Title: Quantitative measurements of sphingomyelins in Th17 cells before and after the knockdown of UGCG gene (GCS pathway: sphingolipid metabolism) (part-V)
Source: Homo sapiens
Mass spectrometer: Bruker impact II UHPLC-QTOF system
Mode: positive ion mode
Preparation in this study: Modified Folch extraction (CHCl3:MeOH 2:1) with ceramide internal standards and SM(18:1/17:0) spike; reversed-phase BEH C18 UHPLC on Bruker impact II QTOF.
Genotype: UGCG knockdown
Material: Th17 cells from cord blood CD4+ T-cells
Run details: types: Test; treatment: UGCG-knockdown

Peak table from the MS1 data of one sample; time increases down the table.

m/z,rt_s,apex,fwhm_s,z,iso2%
818.657,443,1.1e3,6,1,-
845.693,443,8.7e2,9,-,-
228.267,443,8.4e2,35,-,-
659.508,443,7.0e2,8,-,-
831.687,443,6.9e2,10,-,-
807.585,443,3.7e3,5,1,29
786.656,443,1.7e3,5,-,-
815.610,443,1.3e3,8,1,-
447.343,443,7.1e2,27,-,-
696.611,443,7.0e2,6,-,-
591.426,444,1.1e3,134,-,-
332.137,444,7.5e2,5,-,-
228.054,444,6.9e2,6,-,-
718.529,444,9.2e2,15,-,-
760.535,444,7.1e2,10,-,-
224.888,444,6.9e2,7,-,-
670.606,445,3.8e3,4,1,-
648.625,445,2.4e3,4,1,-
686.581,445,1.9e3,5,1,-
717.538,445,1.5e3,7,-,-
710.547,445,1.3e3,5,-,-
765.597,445,1.2e3,5,-,-
766.600,445,1.0e3,4,-,-
660.485,445,8.4e2,147,-,-
805.537,445,7.2e2,4,-,-
760.640,445,2.8e3,5,-,-
711.549,445,1.1e3,3,-,-
431.238,445,8.5e2,31,-,-
691.522,446,1.1e3,12,1,-
719.534,446,1.0e3,5,-,-
777.575,446,1.0e3,22,1,-
773.621,446,9.6e2,14,-,-
743.553,446,8.8e2,8,-,-
841.711,446,4.2e3,5,1,21
676.620,446,1.5e3,4,-,-
581.416,446,7.5e2,16,-,-
697.547,447,2.2e3,5,1,-
649.487,447,9.7e2,7,-,-
325.318,447,6.9e2,20,-,-
1008.355,448,1.0e3,3,1,95
677.623,448,8.9e2,4,-,-
347.313,448,7.2e2,8,-,-
644.591,448,1.6e3,4,-,-
651.484,448,1.6e3,7,1,59
387.231,448,1.6e3,127,-,-
692.651,448,1.2e3,5,-,-
604.599,449,2.9e3,4,1,-
675.507,449,1.6e3,9,-,-
857.546,449,1.5e3,4,1,60
622.609,449,1.0e3,4,-,-
659.532,449,8.6e2,6,-,-
302.285,449,8.5e2,82,-,-
408.365,449,8.2e2,71,-,-
660.566,450,1.1e3,4,-,-
804.696,450,8.8e2,5,-,-
746.599,450,8.3e2,4,-,-
520.330,450,8.0e2,32,-,-
256.904,450,7.8e2,15,-,-
834.673,450,1.1e3,4,-,-
878.811,450,8.3e2,4,-,-
234.916,450,8.1e2,29,-,-
725.552,450,7.8e2,27,-,-
837.677,451,3.9e3,5,1,22
794.682,451,2.6e3,4,1,-
812.691,451,2.1e3,5,-,-
833.568,451,7.3e2,9,-,-
853.650,451,7.1e2,4,-,-
707.590,451,2.3e3,8,1,-
399.346,451,1.4e3,6,2,-
784.538,451,9.5e2,7,-,-
811.558,451,7.9e2,6,-,-
833.601,451,7.7e2,3,-,-
781.536,452,3.6e3,6,-,-
739.651,452,9.8e2,6,-,-
993.692,452,7.0e2,6,-,-
767.611,452,4.4e3,6,1,18
1027.162,452,2.5e3,4,1,55
810.604,452,2.4e3,8,1,-
1025.163,452,2.1e3,4,1,-
543.338,452,9.7e2,426,-,-
835.565,452,7.5e2,6,-,-
783.536,453,2.1e3,6,-,-
807.551,453,1.7e3,6,1,64
793.626,453,1.5e3,13,1,-
752.667,453,1.0e3,5,-,-
733.503,453,8.6e2,40,-,-
766.687,453,6.9e2,5,-,-
782.540,453,1.9e3,7,-,-
593.438,453,1.6e3,15,1,-
751.651,453,1.2e3,6,-,-
621.481,454,1.2e3,17,-,-
770.532,454,9.9e2,3,-,-
732.607,454,2.3e3,8,1,-
898.721,454,1.3e3,7,1,-
708.504,454,7.9e2,10,-,-
772.529,454,7.3e2,4,-,-
702.656,455,1.0e3,3,-,-
685.550,455,8.8e2,6,-,-
289.254,455,8.4e2,48,-,-
753.542,455,2.1e3,4,1,-
701.524,455,1.4e3,8,-,-
804.682,455,1.1e3,7,-,-
243.285,455,9.6e2,38,-,-
593.941,455,8.6e2,14,-,-
505.495,455,7.0e2,2,-,-
303.287,455,7.0e2,5,-,-
567.414,455,6.9e2,5,-,-
702.532,456,1.3e3,86,-,-
790.585,456,9.2e2,26,1,-
748.540,456,8.1e2,24,-,-
359.295,456,7.1e2,7,-,-
676.656,457,1.1e3,4,-,-
371.237,457,7.6e2,21,-,-
565.559,457,9.9e2,10,-,-
605.544,457,7.6e2,3,-,-
708.488,457,7.2e2,2,-,-
713.525,458,5.0e3,98,-,-
835.613,458,1.8e3,9,1,-
817.627,458,1.8e3,7,1,-
681.490,458,8.5e2,23,-,-
861.655,458,8.3e2,5,1,-
833.648,458,7.3e2,6,-,-
391.335,458,1.5e3,103,-,-
872.705,458,1.5e3,7,1,-
479.479,458,1.3e3,5,-,-
668.651,458,8.7e2,3,-,-
275.005,458,8.0e2,8,-,-
796.697,458,7.6e2,7,-,-
618.615,458,7.5e2,2,-,-
920.305,459,2.9e3,4,1,84
453.464,459,1.1e3,3,-,-
772.589,459,8.8e2,7,-,-
679.532,459,7.9e2,9,-,-
661.547,459,7.9e2,9,-,-
444.329,459,6.9e2,21,-,-
818.712,459,1.6e3,7,-,-
488.355,460,8.1e2,22,-,-
240.964,460,7.9e2,8,-,-
605.487,460,7.6e2,4,-,-
745.570,460,3.0e3,5,1,29
846.692,460,1.2e3,8,1,-
849.618,460,9.8e2,13,-,-
850.619,460,9.1e2,6,-,-
608.449,460,7.8e2,5,-,-
721.573,461,4.9e3,4,1,21
809.601,461,4.5e3,4,-,-
829.710,461,1.8e3,9,1,-
724.640,461,1.7e3,6,1,-
771.586,461,1.5e3,8,-,-
750.656,461,1.1e3,6,-,-
678.523,461,1.1e3,8,-,-
499.310,461,7.8e2,4,-,-
804.534,461,7.3e2,7,-,-
833.567,461,7.1e2,3,-,-
370.257,461,4.7e3,113,-,-
729.595,461,8.6e2,6,-,-
311.886,462,1.0e3,47,-,-
896.400,462,8.0e2,10,-,-
733.542,462,7.2e2,5,-,-
677.472,462,7.0e2,10,-,-
581.416,462,6.9e2,5,-,-
485.298,462,6.8e2,15,-,-
287.220,462,4.6e3,192,-,-
719.554,462,2.2e3,7,1,-
698.627,462,1.5e3,7,-,-
658.632,462,1.3e3,3,1,-
859.671,463,7.2e2,14,-,-
430.178,463,1.3e3,88,-,-
647.410,463,8.5e2,6,-,-
892.536,463,7.2e2,13,-,-
733.533,463,6.8e2,4,-,-
493.494,464,9.4e2,7,-,-
688.569,464,9.2e2,6,-,-
297.239,464,8.3e2,31,-,-
302.285,464,7.4e2,25,-,-
1054.285,464,3.3e3,4,1,108
703.539,465,4.5e3,7,1,-
704.512,465,9.1e2,22,-,-
723.635,465,7.9e2,3,-,-
915.676,465,1.2e3,7,1,-
609.379,465,8.2e2,7,-,-
432.177,465,7.3e2,10,-,-
497.420,465,7.3e2,4,-,-
810.563,466,2.0e3,8,-,-
687.564,466,1.8e3,8,-,-
906.842,466,1.4e3,4,1,-
276.194,466,7.6e2,11,-,-
356.295,466,7.6e2,14,-,-
719.528,466,7.4e2,3,-,-
325.318,466,7.2e2,25,-,-
672.623,467,3.7e3,4,1,-
650.641,467,2.3e3,5,1,-
811.566,467,2.2e3,6,-,-
688.596,467,1.9e3,4,1,-
809.567,467,3.2e3,6,-,-
837.631,467,1.6e3,12,1,-
804.605,467,8.7e2,91,-,-
692.489,467,8.4e2,26,-,-
863.635,468,1.7e3,15,1,-
779.682,468,1.3e3,5,-,-
